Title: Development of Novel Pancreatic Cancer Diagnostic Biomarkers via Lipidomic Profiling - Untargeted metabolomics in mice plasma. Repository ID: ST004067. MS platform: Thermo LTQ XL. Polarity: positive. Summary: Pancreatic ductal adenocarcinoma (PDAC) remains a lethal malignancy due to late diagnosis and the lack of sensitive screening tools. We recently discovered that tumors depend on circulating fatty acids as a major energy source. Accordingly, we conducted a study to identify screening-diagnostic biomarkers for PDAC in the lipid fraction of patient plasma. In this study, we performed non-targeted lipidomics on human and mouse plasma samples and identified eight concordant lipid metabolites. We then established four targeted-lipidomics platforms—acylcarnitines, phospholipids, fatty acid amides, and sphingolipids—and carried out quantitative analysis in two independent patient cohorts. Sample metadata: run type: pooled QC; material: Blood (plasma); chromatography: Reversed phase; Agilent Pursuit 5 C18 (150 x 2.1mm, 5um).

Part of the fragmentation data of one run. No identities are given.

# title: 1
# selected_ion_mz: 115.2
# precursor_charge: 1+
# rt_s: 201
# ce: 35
mz  Abundance
54.7  37
56.3  13
56.9  46
68.8  154
69.5  21
70.9  39
72.1  31
72.9  44
83.0  129
83.9  63
86.3  12
86.9  92
87.8  18
96.9  1000
98.0  12
114.9  50

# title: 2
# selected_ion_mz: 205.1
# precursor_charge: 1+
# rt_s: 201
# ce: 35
mz  Abundance
121.1  25
123.1  11
135.0  12
144.9  1000
148.9  683
161.1  23
162.2  43
162.9  212
172.9  10
176.9  23
185.9  17
187.0  58
191.1  12

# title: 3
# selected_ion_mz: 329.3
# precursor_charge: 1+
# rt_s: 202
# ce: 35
mz  Abundance
98.9  10
106.9  34
115.8  10
135.0  1000
135.9  67
152.0  317
153.1  18
174.9  41
176.9  24
184.2  10
187.1  19
212.2  38
250.9  82
252.2  19
253.0  133
269.2  13
293.3  11
297.2  14
310.2  25
311.2  85
312.2  13

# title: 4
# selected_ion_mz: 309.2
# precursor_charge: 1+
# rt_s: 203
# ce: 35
mz  Abundance
109.8  11
111.0  339
135.1  11
136.9  12
147.1  18
151.0  10
153.0  13
155.0  11
163.1  20
175.2  20
177.1  13
181.1  11
182.8  13
191.3  19
194.4  11
195.1  11
199.2  11
213.0  10
221.1  1000
222.2  92
226.2  19
237.1  31
241.1  11
247.4  12
249.1  61
250.4  25
252.6  14
263.2  12
267.3  38
273.3  76
274.6  11
277.2  88
281.3  14
290.0  25
291.2  301
292.2  60

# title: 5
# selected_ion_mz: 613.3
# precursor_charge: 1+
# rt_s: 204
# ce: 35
mz  Abundance
179.0  1000
196.9  16
221.1  18
270.2  53
291.3  17
298.4  44
301.2  15
331.2  18
335.3  34
337.4  52
345.2  52
355.1  16
373.3  135
374.5  34
401.4  164
402.5  38
429.4  64
430.6  19
433.4  27
434.3  34
435.5  109
436.6  20
461.4  234
462.5  54
478.5  16
502.4  59
509.3  20
520.3  30
541.0  53
544.5  22
552.5  15
577.5  15
581.3  24
581.9  16
594.2  20
595.3  149

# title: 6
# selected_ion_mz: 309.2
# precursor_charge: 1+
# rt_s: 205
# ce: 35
mz  Abundance
109.0  40
110.8  428
123.1  29
133.2  24
135.0  39
151.1  38
165.1  40
174.8  35
179.1  32
180.9  23
193.1  52
199.2  49
207.0  36
212.2  22
219.7  21
221.1  1000
222.1  78
226.2  34
235.2  62
237.2  39
239.1  40
240.3  41
249.2  73
253.2  81
262.2  36
263.3  61
264.1  23
266.1  36
267.2  156
273.2  253
274.3  54
277.1  219
278.3  34
290.5  122
291.2  841
292.3  208

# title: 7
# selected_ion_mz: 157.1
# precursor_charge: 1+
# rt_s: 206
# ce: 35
mz  Abundance
56.9  55
66.9  14
68.9  33
70.9  13
74.0  19
81.0  16
82.9  46
84.8  36
87.8  16
93.0  24
94.9  43
97.0  135
97.9  10
98.9  47
100.9  21
102.0  722
110.0  19
110.9  186
112.2  33
113.0  20
114.9  204
116.0  39
120.9  89
123.1  10
123.9  23
125.0  133
127.1  13
128.0  37
129.1  102
130.0  14
138.3  94
139.0  1000
139.9  46
141.1  16
142.0  28
157.1  42

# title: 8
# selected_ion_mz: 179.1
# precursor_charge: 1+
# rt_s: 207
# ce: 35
mz  Abundance
60.8  18
71.0  11
80.9  28
92.9  18
95.0  39
102.9  56
105.0  10
107.0  16
108.9  64
116.9  53
118.9  1000
119.9  108
121.0  44
122.0  27
123.0  68
132.0  12
133.0  40
134.9  22
136.2  34
137.0  104
143.2  10
146.9  37
149.3  27
150.0  79
151.1  69
152.1  58
160.1  40
161.0  698
162.2  22
165.0  13
179.0  247

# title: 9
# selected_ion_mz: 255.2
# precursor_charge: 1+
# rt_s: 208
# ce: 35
mz  Abundance
80.8  23
94.9  43
97.0  40
108.9  24
110.9  34
121.0  30
122.9  31
133.1  22
135.0  35
136.9  26
139.0  30
142.9  35
147.0  26
148.9  75
153.1  24
157.0  64
161.1  35
163.1  34
167.1  27
171.1  67
173.2  23
181.0  22
185.2  57
195.1  71
197.1  21
199.2  51
205.1  26
209.2  58
212.2  101
213.1  118
219.2  297
223.2  92
227.2  31
236.3  108
237.1  1000
238.2  85

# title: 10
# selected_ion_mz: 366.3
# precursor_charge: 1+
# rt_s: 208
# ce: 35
mz  Abundance
113.0  20
155.1  23
169.0  464
170.1  44
181.0  18
198.1  111
237.2  86
253.5  27
254.2  141
255.2  41
263.3  30
265.1  21
273.3  18
277.3  25
279.0  25
291.2  36
293.3  24
303.3  22
305.1  58
306.1  21
307.2  19
308.3  24
309.2  20
310.3  1000
311.3  172
319.3  31
321.2  18
323.3  49
324.2  21
325.2  25
333.2  51
334.3  28
335.3  42
347.3  182
348.3  71
349.3  105

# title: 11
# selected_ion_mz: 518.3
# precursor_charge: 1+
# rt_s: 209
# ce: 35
mz  Abundance
184.0  504
457.5  58
458.4  224
459.3  49
500.4  1000
501.4  64

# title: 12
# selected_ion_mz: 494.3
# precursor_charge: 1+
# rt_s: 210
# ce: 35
mz  Abundance
184.0  1000
250.1  13
266.2  16
419.4  22
447.4  30
476.4  699

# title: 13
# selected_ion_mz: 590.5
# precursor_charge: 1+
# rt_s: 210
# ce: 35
mz  Abundance
198.2  18
395.5  23
413.5  1000
421.4  33
439.3  96
547.6  25

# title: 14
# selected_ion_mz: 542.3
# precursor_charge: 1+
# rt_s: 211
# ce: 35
mz  Abundance
184.0  265
481.3  23
482.4  168
483.4  37
524.4  1000
525.5  83

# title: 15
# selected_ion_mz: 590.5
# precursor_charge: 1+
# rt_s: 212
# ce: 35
mz  Abundance
198.2  20
395.5  23
413.5  1000
421.5  35
438.7  15
439.5  79
547.7  27

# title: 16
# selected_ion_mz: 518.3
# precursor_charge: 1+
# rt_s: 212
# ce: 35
mz  Abundance
183.9  308
457.3  12
458.3  55
459.3  13
500.4  1000
501.4  42

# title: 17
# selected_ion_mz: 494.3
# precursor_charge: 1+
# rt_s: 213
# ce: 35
mz  Abundance
184.0  888
248.2  13
250.2  24
266.2  35
419.5  60
420.5  13
433.3  12
435.3  12
447.4  67
448.5  28
463.5  10
476.4  1000
477.4  14

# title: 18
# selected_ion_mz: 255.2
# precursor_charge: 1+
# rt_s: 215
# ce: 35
mz  Abundance
80.9  23
82.9  26
94.8  42
97.0  29
108.9  38
111.0  32
120.9  33
123.0  35
125.0  29
135.0  35
137.1  24
139.0  30
142.9  50
149.0  49
153.1  22
157.0  41
161.0  43
163.1  35
167.1  22
171.0  68
181.0  31
185.1  43
195.1  75
197.2  20
199.2  57
205.1  25
209.1  60
211.1  31
212.2  42
213.1  104
219.2  328
223.2  77
227.1  20
236.3  113
237.1  1000
238.3  110

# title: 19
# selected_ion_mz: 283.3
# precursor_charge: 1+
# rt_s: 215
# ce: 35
mz  Abundance
94.8  77
96.9  44
108.9  59
120.8  40
123.0  47
135.0  44
137.1  34
149.1  49
151.0  38
153.0  40
157.0  33
163.0  60
171.0  46
177.1  55
181.0  35
183.1  36
185.1  42
191.2  36
195.2  33
199.2  58
205.0  42
208.5  48
209.2  104
213.0  61
223.1  57
227.2  47
237.2  47
240.2  50
241.2  108
247.1  389
250.1  102
251.2  129
254.2  47
264.4  234
265.2  1000
266.3  122

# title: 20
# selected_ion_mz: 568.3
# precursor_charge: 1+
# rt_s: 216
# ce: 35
mz  Abundance
184.0  947
384.4  15
507.4  37
508.4  259
509.4  48
550.5  1000
551.5  34

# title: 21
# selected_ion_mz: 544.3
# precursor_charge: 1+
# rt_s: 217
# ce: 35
mz  Abundance
184.0  1000
185.0  10
483.4  26
484.4  175
485.3  34
526.4  770
527.4  60

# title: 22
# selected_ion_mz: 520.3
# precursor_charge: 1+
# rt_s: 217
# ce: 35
mz  Abundance
184.0  1000
502.4  767
503.4  24

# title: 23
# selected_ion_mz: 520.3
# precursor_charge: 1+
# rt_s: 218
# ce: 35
mz  Abundance
184.0  1000
502.5  728

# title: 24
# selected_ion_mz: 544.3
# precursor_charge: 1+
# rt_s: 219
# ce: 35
mz  Abundance
184.0  1000
483.5  77
484.4  334
485.4  57
526.4  809
527.4  37

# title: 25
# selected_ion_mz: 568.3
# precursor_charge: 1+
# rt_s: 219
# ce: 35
mz  Abundance
184.0  946
384.4  25
507.5  74
508.4  417
509.4  72
550.5  1000
551.6  17

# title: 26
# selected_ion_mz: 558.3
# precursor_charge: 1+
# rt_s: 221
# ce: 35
mz  Abundance
162.9  26
499.3  1000
500.3  55

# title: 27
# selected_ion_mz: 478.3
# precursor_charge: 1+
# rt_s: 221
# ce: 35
mz  Abundance
337.3  1000
460.3  49

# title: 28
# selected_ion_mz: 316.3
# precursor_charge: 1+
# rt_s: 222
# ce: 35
mz  Abundance
102.0  18
105.9  1000
106.9  40
185.0  23
203.0  19
241.1  29
255.1  14
257.1  12
259.2  24
272.3  21
273.3  11
297.3  31
298.4  512
299.3  100

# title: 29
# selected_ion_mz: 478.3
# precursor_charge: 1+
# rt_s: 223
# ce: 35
mz  Abundance
337.3  1000
460.3  55

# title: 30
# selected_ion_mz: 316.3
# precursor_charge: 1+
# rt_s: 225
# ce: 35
mz  Abundance
101.9  19
105.9  1000
106.9  35
185.1  14
203.0  14
241.1  20
255.2  15
256.2  17
259.2  27
272.3  21
297.5  39
298.4  494
299.4  65

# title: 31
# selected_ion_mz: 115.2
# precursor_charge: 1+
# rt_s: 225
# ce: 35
mz  Abundance
54.7  51
56.9  57
58.8  13
68.8  190
69.8  25
71.9  36
73.0  22
82.9  131
83.8  61
85.8  11
86.8  167
87.9  33
95.8  22
96.9  1000
114.8  46

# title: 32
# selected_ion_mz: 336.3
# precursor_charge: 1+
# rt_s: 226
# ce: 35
mz  Abundance
109.0  49
118.8  43
121.0  53
123.0  35
132.9  47
135.1  69
145.1  40
147.1  46
149.0  98
151.1  34
159.1  37
161.1  51
163.0  43
173.0  45
175.2  40
179.1  43
189.0  50
198.1  52
203.1  33
205.2  49
212.2  56
221.0  36
226.2  58
235.3  55
240.2  47
243.2  89
252.2  38
254.4  42
261.2  121
266.2  37
295.3  47
301.3  533
317.3  82
318.7  163
319.3  1000
320.3  38

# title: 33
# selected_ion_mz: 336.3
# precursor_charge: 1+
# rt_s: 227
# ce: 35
mz  Abundance
109.0  42
118.9  37
120.9  57
123.0  31
133.1  39
135.0  59
137.1  27
147.1  42
149.1  63
150.9  36
159.0  32
161.0  48
163.0  30
173.1  42
175.0  39
177.2  30
184.1  27
187.1  29
191.0  32
198.1  33
205.1  36
217.2  29
224.2  30
226.3  34
235.2  38
238.2  35
240.2  42
243.1  105
252.1  30
254.2  43
261.2  92
295.2  28
301.4  454
317.4  64
319.3  1000
320.3  28

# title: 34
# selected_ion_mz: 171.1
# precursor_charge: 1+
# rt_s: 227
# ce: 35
mz  Abundance
56.8  35
69.0  70
71.9  62
72.9  16
81.0  14
82.9  48
85.0  35
88.2  23
88.9  239
93.0  24
95.0  52
97.0  78
100.9  67
108.1  21
108.9  77
110.2  17
111.0  92
113.0  46
113.8  30
114.9  52
125.0  416
129.1  51
130.0  55
135.0  161
137.0  39
137.9  13
139.0  174
140.0  15
142.0  35
143.0  79
152.0  86
153.0  1000
154.0  45
155.1  203
156.0  23
171.2  31

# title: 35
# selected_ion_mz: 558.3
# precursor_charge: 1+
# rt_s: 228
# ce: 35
mz  Abundance
499.3  1000
540.4  11

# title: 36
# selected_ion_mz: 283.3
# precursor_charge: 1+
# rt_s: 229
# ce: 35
mz  Abundance
94.9  110
96.9  44
109.0  58
110.9  43
135.0  41
137.1  36
149.0  37
151.1  34
157.2  41
163.1  67
165.1  34
169.0  34
177.2  79
183.0  36
184.0  48
185.2  46
191.1  37
195.2  39
199.0  70
205.1  38
209.2  74
211.0  33
213.2  38
223.0  84
227.2  66
237.2  46
239.9  75
241.1  132
246.3  37
247.2  367
250.5  40
251.3  72
255.3  66
264.5  294
265.3  1000
266.3  179

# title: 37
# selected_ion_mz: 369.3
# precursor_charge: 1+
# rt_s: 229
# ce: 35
mz  Abundance
121.0  120
133.0  159
134.9  526
147.1  382
149.0  313
161.0  754
163.0  180
175.0  452
189.0  397
203.1  377
205.1  244
215.1  382
217.1  174
219.2  166
229.2  258
233.3  496
243.1  1000
245.3  202
247.3  139
256.2  160
257.3  475
259.1  494
261.2  180
271.2  135
273.3  270
285.4  162
287.4  446
299.4  136
309.3  593
312.3  144
313.3  222
327.2  425
333.3  297
337.4  268
350.3  571
351.4  575

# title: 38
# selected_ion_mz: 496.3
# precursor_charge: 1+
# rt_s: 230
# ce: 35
mz  Abundance
184.0  1000
478.4  718

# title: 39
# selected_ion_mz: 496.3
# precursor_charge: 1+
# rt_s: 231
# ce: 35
mz  Abundance
184.0  1000
478.4  683

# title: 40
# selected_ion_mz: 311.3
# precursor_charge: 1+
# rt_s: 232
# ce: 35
mz  Abundance
90.8  106
92.8  177
94.9  300
96.9  228
107.0  174
109.0  255
110.9  210
121.1  406
123.0  306
135.0  681
136.9  258
138.9  113
149.1  512
151.1  84
153.1  112
163.1  360
167.0  121
177.1  171
181.2  132
191.1  110
219.2  759
225.0  82
235.3  180
237.1  917
243.0  87
251.0  212
255.3  102
261.1  102
265.2  98
268.3  152
269.3  192
275.4  437
278.2  138
279.2  617
292.4  320
293.3  1000
